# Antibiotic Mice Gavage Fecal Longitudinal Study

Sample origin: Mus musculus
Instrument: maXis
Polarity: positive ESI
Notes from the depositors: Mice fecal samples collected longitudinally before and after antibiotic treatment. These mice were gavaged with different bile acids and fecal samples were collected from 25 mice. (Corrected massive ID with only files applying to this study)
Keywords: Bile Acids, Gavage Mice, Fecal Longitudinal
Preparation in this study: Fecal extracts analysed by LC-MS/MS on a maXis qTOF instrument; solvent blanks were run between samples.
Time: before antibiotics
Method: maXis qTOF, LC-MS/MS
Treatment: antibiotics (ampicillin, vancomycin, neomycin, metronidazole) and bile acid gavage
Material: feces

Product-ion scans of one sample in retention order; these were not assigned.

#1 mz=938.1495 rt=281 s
130.045; 20
147.074; 100
148.078; 9
229.089; 21
260.158; 86
261.162; 16
263.132; 7
342.180; 19
373.243; 17
374.252; 9
395.291; 9
399.287; 6
413.305; 10
414.306; 7
430.220; 10
431.311; 9
432.261; 6
448.230; 12
450.290; 13
455.262; 18
460.273; 29
526.284; 10
529.251; 6
561.291; 7
573.357; 19
574.356; 7
656.340; 7
725.392; 7

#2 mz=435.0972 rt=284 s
121.103; 5
124.044; 5
143.084; 7
159.117; 9
169.096; 5
171.103; 6
173.095; 5
179.035; 10
182.057; 6
185.128; 6
207.106; 6
209.129; 6
211.139; 7
213.128; 12
228.017; 5
228.046; 100
229.053; 87
230.055; 19
231.046; 7
232.140; 7
255.202; 5
257.154; 6
277.194; 6
297.196; 5
303.166; 6
321.217; 6
339.230; 7
419.235; 5

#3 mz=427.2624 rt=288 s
91.055; 11
95.083; 11
105.063; 9
107.050; 13
114.067; 11
118.085; 9
123.045; 8
130.048; 12
137.058; 22
147.117; 10
149.132; 8
159.114; 15
169.098; 11
175.109; 10
187.109; 9
187.141; 11
191.079; 8
193.129; 12
195.079; 8
199.154; 12
202.158; 8
220.131; 12
231.175; 11
235.170; 11
278.211; 8
351.081; 15
410.217; 8
427.261; 100

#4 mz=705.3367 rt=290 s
126.026; 11
128.105; 8
133.069; 8
159.113; 7
162.053; 41
171.063; 10
177.132; 10
180.105; 12
181.109; 8
184.064; 9
189.120; 9
190.049; 45
191.050; 8
208.059; 100
219.078; 7
261.151; 8
263.104; 7
283.172; 8
301.149; 7
337.250; 8
355.258; 19
369.230; 15
370.216; 10
371.270; 8
463.264; 12
480.271; 11
485.235; 10
703.351; 9

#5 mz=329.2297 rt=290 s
105.072; 3
153.015; 5
154.018; 5
171.100; 4
177.121; 5
179.035; 4
183.112; 4
213.151; 4
229.049; 4
242.044; 10
250.178; 3
258.049; 8
269.045; 4
270.053; 9
271.055; 6
273.043; 5
285.038; 7
286.041; 7
287.051; 18
296.069; 3
299.057; 4
301.031; 13
302.037; 9
313.030; 7
314.999; 5
315.047; 100
316.057; 13
317.062; 7

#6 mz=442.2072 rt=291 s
133.099; 12
135.080; 10
137.059; 100
138.060; 15
149.098; 12
149.134; 8
151.073; 11
157.103; 8
177.054; 10
225.164; 9
227.177; 17
239.178; 9
245.150; 8
247.148; 8
250.139; 17
267.168; 26
285.183; 9
308.067; 18
325.100; 10
351.083; 25
353.248; 19
354.255; 8
371.256; 18
389.275; 8
406.245; 9
422.153; 14
439.189; 12
439.320; 10

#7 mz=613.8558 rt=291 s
157.130; 8
159.113; 9
177.054; 30
180.100; 68
181.099; 12
217.076; 26
228.138; 8
229.154; 12
232.139; 42
245.072; 67
303.174; 13
304.176; 8
316.112; 100
317.113; 16
341.212; 9
344.140; 9
345.214; 12
355.181; 8
359.192; 23
369.184; 8
387.184; 30
401.191; 8
429.196; 37
439.186; 17
458.306; 21
498.272; 8
571.387; 11
572.388; 14

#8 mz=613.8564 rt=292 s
177.049; 21
180.101; 100
185.123; 10
215.098; 8
215.121; 7
217.079; 8
217.128; 10
229.153; 9
232.139; 18
245.075; 63
246.078; 9
246.110; 7
284.193; 7
303.170; 8
304.160; 7
305.191; 8
316.114; 57
317.115; 12
345.222; 20
359.191; 22
360.165; 7
387.187; 34
429.188; 11
458.301; 7
500.276; 12
571.387; 8
611.327; 8
612.347; 7

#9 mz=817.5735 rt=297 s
135.114; 3
145.100; 3
159.117; 6
161.129; 8
175.146; 3
207.133; 3
319.237; 5
337.247; 11
338.254; 4
353.244; 5
354.246; 2
355.260; 100
356.263; 31
357.262; 4
371.251; 4
372.257; 2
373.270; 43
374.272; 9
389.264; 4
391.279; 3
407.273; 3

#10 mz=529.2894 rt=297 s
109.095; 3
116.068; 4
120.083; 4
135.119; 5
145.042; 4
147.119; 4
157.101; 5
159.079; 7
170.098; 4
190.079; 3
197.127; 3
210.134; 4
211.138; 4
229.125; 3
270.050; 7
299.013; 4
309.086; 4
313.164; 3
315.045; 13
316.053; 7
317.060; 3
331.078; 100
332.083; 32
333.083; 9
348.199; 4
388.256; 4
527.297; 4
527.333; 4

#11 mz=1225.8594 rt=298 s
355.260; 39
356.264; 10
373.270; 100
374.273; 27
375.281; 3
391.280; 52
392.284; 13
407.275; 2
409.291; 17
410.294; 5
817.577; 22
818.581; 13
819.585; 3

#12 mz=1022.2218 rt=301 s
355.260; 32
356.263; 10
373.270; 100
374.273; 25
375.275; 4
391.281; 52
392.284; 14
393.288; 2
409.292; 18
410.294; 4
817.576; 51
818.581; 26
819.586; 7

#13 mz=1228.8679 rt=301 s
355.260; 34
356.263; 10
373.270; 100
374.273; 31
375.277; 4
391.280; 42
392.284; 13
393.288; 2
409.290; 12
410.293; 3
817.575; 28
818.580; 17
819.582; 5

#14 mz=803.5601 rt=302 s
323.233; 7
324.239; 2
341.244; 100
342.246; 28
343.253; 4
355.260; 12
356.260; 4
357.239; 5
359.254; 49
360.258; 10
373.271; 10
377.268; 4

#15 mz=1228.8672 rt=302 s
355.260; 31
356.263; 9
373.270; 100
374.274; 27
375.278; 5
391.280; 35
392.284; 12
409.291; 9
410.295; 4
817.575; 20
818.579; 13
819.583; 4

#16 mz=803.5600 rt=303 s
323.233; 5
324.236; 2
341.244; 100
342.247; 19
343.250; 3
355.260; 14
356.263; 3
357.244; 2
359.255; 42
360.258; 10
373.272; 8
377.263; 4
412.298; 2

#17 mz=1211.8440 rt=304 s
323.231; 2
334.260; 3
341.242; 41
342.247; 11
355.261; 8
356.265; 3
357.244; 3
359.195; 3
359.255; 100
360.262; 25
373.270; 41
374.236; 2
374.273; 19
375.266; 3
377.265; 46
378.269; 16
391.275; 6
392.277; 4
395.286; 9
396.280; 4
431.273; 3
767.545; 3
785.547; 5
802.554; 2
803.478; 5
803.565; 51
804.562; 26
805.568; 4

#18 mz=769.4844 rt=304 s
95.087; 6
109.103; 7
123.116; 8
133.098; 7
137.128; 10
145.100; 6
149.135; 6
159.115; 7
161.131; 6
181.116; 7
186.085; 7
191.147; 7
195.131; 10
209.109; 7
209.155; 10
223.164; 7
259.167; 8
261.219; 13
277.214; 40
278.214; 11
279.228; 73
280.229; 21
337.249; 10
355.260; 100
356.265; 16
357.270; 6
373.271; 49
374.264; 14

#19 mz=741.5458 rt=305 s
95.083; 5
121.102; 3
123.114; 3
135.114; 4
136.079; 3
139.115; 3
149.132; 6
167.105; 3
179.139; 3
185.116; 6
187.133; 4
195.136; 13
197.154; 4
209.155; 4
213.147; 3
243.214; 4
261.220; 12
279.151; 3
279.229; 100
280.234; 23
281.231; 3
297.240; 53
298.243; 12
315.250; 11
333.260; 8
355.249; 3
356.260; 7
373.275; 6

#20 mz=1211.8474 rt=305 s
263.135; 12
297.240; 6
333.262; 10
341.244; 35
342.201; 6
342.250; 19
353.243; 6
355.271; 13
359.253; 100
360.257; 52
373.270; 92
374.279; 14
377.196; 6
377.263; 44
378.265; 9
389.290; 6
391.286; 20
394.281; 6
395.196; 6
395.284; 20
396.237; 12
413.282; 6
431.309; 6
494.166; 5
786.554; 6
803.557; 54
804.572; 28
805.560; 8

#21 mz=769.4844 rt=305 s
107.084; 9
135.114; 11
149.134; 25
159.092; 10
161.131; 9
177.057; 9
181.103; 9
187.070; 9
191.110; 15
194.123; 10
209.153; 17
223.171; 9
235.168; 9
243.211; 9
255.202; 11
263.137; 8
277.214; 86
278.212; 22
279.226; 80
280.234; 16
319.240; 8
337.258; 12
338.253; 14
355.261; 100
356.264; 35
373.271; 87
374.270; 21
437.206; 9

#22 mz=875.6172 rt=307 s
151.078; 8
159.118; 12
177.057; 9
193.053; 9
229.152; 8
279.170; 11
287.165; 8
301.213; 8
335.237; 8
351.197; 8
355.259; 36
356.263; 10
373.269; 16
377.271; 7
390.284; 9
391.258; 7
395.296; 14
400.254; 9
413.299; 54
414.302; 32
421.254; 10
431.314; 100
432.308; 22
433.313; 10
499.306; 8
513.265; 10
541.303; 18
547.302; 9

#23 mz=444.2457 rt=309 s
94.064; 2
96.047; 3
120.079; 5
122.059; 16
122.097; 2
133.100; 3
135.117; 2
138.091; 100
139.094; 9
140.105; 12
150.127; 3
179.157; 2
207.146; 19
233.166; 4
235.143; 6
251.173; 33
252.178; 5
279.167; 3
297.176; 3
444.251; 3

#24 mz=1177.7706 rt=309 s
277.215; 3
279.229; 100
280.233; 19
355.261; 4
373.271; 15
374.273; 5
391.279; 18
392.281; 5

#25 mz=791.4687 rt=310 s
120.079; 7
173.127; 5
181.127; 8
183.118; 5
279.229; 15
280.227; 18
293.214; 7
301.209; 100
302.211; 22
303.166; 5
319.219; 20
320.225; 13
329.237; 5
346.201; 6
355.260; 6
356.267; 8
359.134; 5
362.196; 5
364.183; 6
379.200; 6
381.260; 5
382.262; 5
383.185; 6
384.246; 8
395.290; 8
396.284; 7
443.236; 8
444.245; 7

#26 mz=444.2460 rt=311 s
84.082; 6
85.030; 8
94.064; 7
95.073; 5
95.087; 5
103.037; 4
110.077; 5
119.088; 5
121.064; 5
122.058; 15
127.113; 4
138.090; 100
139.092; 13
140.106; 12
146.106; 4
148.058; 6
149.097; 5
183.178; 4
189.128; 7
190.123; 4
190.169; 5
198.113; 4
201.163; 5
207.147; 24
228.046; 12
235.140; 15
251.171; 28
297.175; 5

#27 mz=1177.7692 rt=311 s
209.151; 2
277.218; 3
279.229; 100
280.232; 32
355.261; 8
373.270; 33
374.272; 8
391.280; 32
392.291; 4
393.289; 3
769.490; 3
818.587; 2

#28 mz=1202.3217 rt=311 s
277.213; 6
279.227; 100
280.232; 22
281.235; 5
301.212; 6
319.221; 6
343.162; 4
355.257; 6
371.253; 4
373.271; 29
374.277; 8
383.184; 15
389.213; 6
389.265; 13
390.223; 5
391.281; 66
392.284; 17
393.286; 4
396.290; 4
431.288; 4
769.478; 11
770.481; 9
771.513; 4
797.549; 7
817.575; 56
818.580; 35
819.586; 13
820.590; 4

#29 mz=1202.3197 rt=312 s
223.171; 3
279.228; 100
280.232; 14
301.217; 4
317.212; 3
371.253; 6
373.269; 32
374.272; 3
383.184; 14
385.189; 4
387.270; 4
388.208; 4
389.259; 15
391.280; 41
392.282; 10
769.305; 4
769.464; 9
769.497; 8
770.490; 7
771.496; 4
791.467; 8
792.457; 3
801.578; 3
817.575; 35
818.582; 19
819.580; 7
839.562; 5
840.553; 3

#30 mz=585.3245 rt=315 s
84.048; 6
93.070; 7
116.065; 12
119.088; 9
123.115; 6
139.076; 6
147.118; 6
149.098; 9
193.115; 9
201.109; 6
216.099; 100
229.152; 10
242.078; 7
251.177; 7
281.203; 7
284.160; 13
295.207; 6
304.179; 6
329.185; 62
330.184; 12
334.936; 7
339.180; 7
357.128; 6
357.179; 18
409.214; 6
522.306; 6
541.362; 6
558.019; 9

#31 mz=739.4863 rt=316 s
245.188; 3
275.200; 2
279.223; 2
290.208; 6
318.131; 3
344.252; 13
345.251; 2
361.282; 99
362.288; 20
363.290; 2
365.310; 4
379.291; 100
380.293; 24
381.290; 4
475.240; 3

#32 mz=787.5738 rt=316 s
279.228; 4
301.208; 3
344.253; 6
361.281; 48
362.286; 11
363.291; 2
379.292; 100
380.295; 29
381.304; 3

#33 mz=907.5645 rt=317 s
361.281; 26
362.286; 9
379.291; 100
380.294; 25
381.297; 4

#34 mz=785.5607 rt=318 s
273.182; 3
279.230; 3
290.212; 2
344.257; 6
361.281; 64
362.284; 13
363.288; 2
365.315; 6
379.292; 100
380.296; 24

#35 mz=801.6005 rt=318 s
159.093; 2
273.185; 2
344.253; 4
353.232; 2
361.281; 54
362.281; 14
363.285; 4
365.309; 7
366.310; 3
379.210; 2
379.291; 100
380.296; 34
381.302; 2
383.332; 3
405.310; 3
423.318; 2

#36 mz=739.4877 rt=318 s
120.080; 6
151.066; 3
201.172; 3
209.077; 3
262.227; 3
263.131; 5
267.157; 6
273.189; 4
279.231; 6
290.203; 3
313.183; 4
318.131; 3
334.168; 3
337.228; 4
344.253; 9
348.284; 3
353.220; 3
353.248; 3
361.281; 100
362.284; 24
365.311; 12
371.252; 3
379.291; 87
380.297; 37
387.246; 3
411.166; 3
447.245; 7
694.344; 3

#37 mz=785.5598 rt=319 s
279.227; 4
301.213; 3
344.256; 4
361.280; 54
362.282; 12
363.291; 2
365.312; 6
379.291; 100
380.294; 21
381.299; 3

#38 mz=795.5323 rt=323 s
126.021; 5
187.107; 5
189.160; 5
211.137; 5
241.154; 6
247.164; 6
319.220; 6
325.246; 8
335.231; 24
336.233; 9
337.248; 9
343.259; 19
351.249; 5
353.242; 56
354.247; 20
355.259; 98
356.263; 27
371.203; 8
371.248; 33
372.260; 8
373.269; 59
374.270; 14
387.252; 6
388.262; 5
389.190; 8
389.262; 100
390.268; 16
391.273; 5

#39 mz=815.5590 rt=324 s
126.022; 12
245.151; 2
335.234; 6
337.250; 5
338.253; 2
343.258; 2
353.244; 10
354.246; 4
355.260; 100
356.263; 25
357.269; 2
371.255; 11
373.270; 81
374.273; 20
375.279; 3
388.250; 2
389.264; 26
390.271; 9
391.281; 6
406.258; 8
407.274; 9

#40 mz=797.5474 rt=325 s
135.088; 7
136.071; 6
147.042; 11
159.116; 9
173.023; 7
177.055; 8
180.099; 7
200.136; 9
307.238; 6
311.192; 8
319.241; 9
335.246; 14
343.266; 6
353.242; 28
354.254; 29
355.263; 100
356.265; 21
361.283; 9
371.257; 31
372.245; 14
373.270; 65
374.271; 19
379.289; 8
389.265; 57
390.279; 12
393.308; 7
395.278; 7
406.261; 10

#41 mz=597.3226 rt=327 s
129.105; 5
146.052; 7
169.136; 9
175.115; 9
180.099; 32
181.104; 6
188.070; 18
189.069; 6
190.052; 6
197.126; 8
199.105; 12
204.133; 5
205.093; 17
210.090; 25
211.092; 10
228.099; 8
238.083; 100
239.087; 15
256.097; 11
257.097; 11
268.168; 7
303.163; 6
307.150; 7
323.172; 24
339.205; 6
352.171; 7
369.166; 6
595.348; 5

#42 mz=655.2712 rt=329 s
86.101; 4
120.080; 5
129.102; 5
144.077; 3
176.102; 4
180.099; 8
187.148; 3
189.087; 3
195.103; 4
199.118; 3
205.148; 3
212.064; 4
220.144; 4
227.177; 4
237.149; 6
245.141; 3
265.134; 3
295.233; 4
323.137; 4
351.190; 4
357.156; 3
380.102; 4
395.228; 4
396.190; 3
401.187; 4
616.392; 3
623.317; 5
655.268; 100

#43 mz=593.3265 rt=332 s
124.074; 6
180.100; 100
181.103; 12
303.167; 39
304.171; 7
343.163; 13
344.167; 7
468.244; 4

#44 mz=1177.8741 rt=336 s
339.262; 2
357.275; 100
358.278; 24
359.277; 3
375.285; 17
376.288; 4
785.586; 6
786.588; 3

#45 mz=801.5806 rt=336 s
135.117; 8
161.131; 4
175.149; 10
187.110; 5
202.166; 4
247.165; 5
275.200; 7
339.264; 7
343.262; 4
353.235; 6
355.261; 100
356.264; 33
357.275; 91
358.278; 32
363.295; 10
371.253; 9
373.269; 67
374.235; 5
374.273; 19
375.282; 5
381.307; 15
389.263; 6
391.282; 27
392.287; 5
409.287; 12
410.288; 6
410.316; 8
413.256; 13

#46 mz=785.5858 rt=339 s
135.116; 5
161.130; 5
175.145; 3
189.163; 3
195.136; 3
221.151; 2
243.206; 3
275.199; 2
327.268; 4
339.261; 4
355.260; 7
356.288; 3
357.274; 100
358.278; 28
359.281; 3
363.300; 3
373.271; 11
374.279; 3
375.283; 2
381.305; 6

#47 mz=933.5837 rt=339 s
208.058; 3
313.147; 19
314.150; 2
315.131; 2
315.162; 5
325.148; 17
327.161; 3
335.207; 2
355.237; 2
381.304; 6
382.315; 4
491.330; 3
494.332; 4
542.272; 2
556.196; 2
615.313; 40
616.257; 2
616.314; 19
617.224; 4
617.325; 100
618.230; 3
618.329; 27
619.337; 29
620.330; 6

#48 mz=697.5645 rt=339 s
135.082; 5
163.067; 5
177.053; 6
180.101; 10
188.141; 8
229.116; 5
292.215; 11
293.231; 6
295.106; 5
295.220; 5
302.131; 5
303.125; 5
329.134; 6
346.262; 20
347.271; 6
357.271; 7
358.215; 6
361.228; 7
363.242; 5
363.293; 94
364.299; 28
365.312; 6
367.328; 11
381.189; 7
381.304; 100
382.310; 51
385.186; 6
606.286; 5

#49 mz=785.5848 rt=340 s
120.080; 5
134.097; 5
135.115; 6
149.136; 5
161.127; 5
175.146; 5
187.144; 7
203.177; 5
209.149; 5
215.132; 14
263.135; 10
339.238; 6
339.278; 7
347.299; 8
355.110; 5
355.268; 8
356.265; 7
356.294; 8
357.274; 100
358.277; 46
359.284; 9
363.277; 5
363.303; 7
373.267; 23
374.276; 6
381.308; 7
391.272; 9
443.281; 9

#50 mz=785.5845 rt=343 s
135.116; 7
161.132; 5
175.147; 3
221.152; 4
235.169; 3
243.205; 3
247.166; 2
261.182; 3
263.135; 3
263.199; 3
309.256; 4
315.224; 3
327.267; 9
328.270; 2
337.248; 3
339.261; 6
355.261; 17
356.260; 6
357.275; 100
358.279; 23
359.279; 3
373.268; 31
374.270; 11
375.286; 11
389.266; 6
391.278; 19
392.281; 7
443.284; 3

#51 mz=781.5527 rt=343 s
135.117; 4
159.114; 4
161.131; 3
175.147; 5
195.133; 4
215.132; 3
249.187; 3
263.190; 4
293.243; 3
294.251; 4
321.258; 3
327.261; 12
337.249; 10
339.266; 13
353.244; 5
355.258; 33
356.269; 10
357.275; 100
358.278; 15
371.247; 12
372.147; 3
373.270; 73
374.268; 15
375.289; 6
389.266; 52
390.266; 10
391.279; 40
392.283; 9
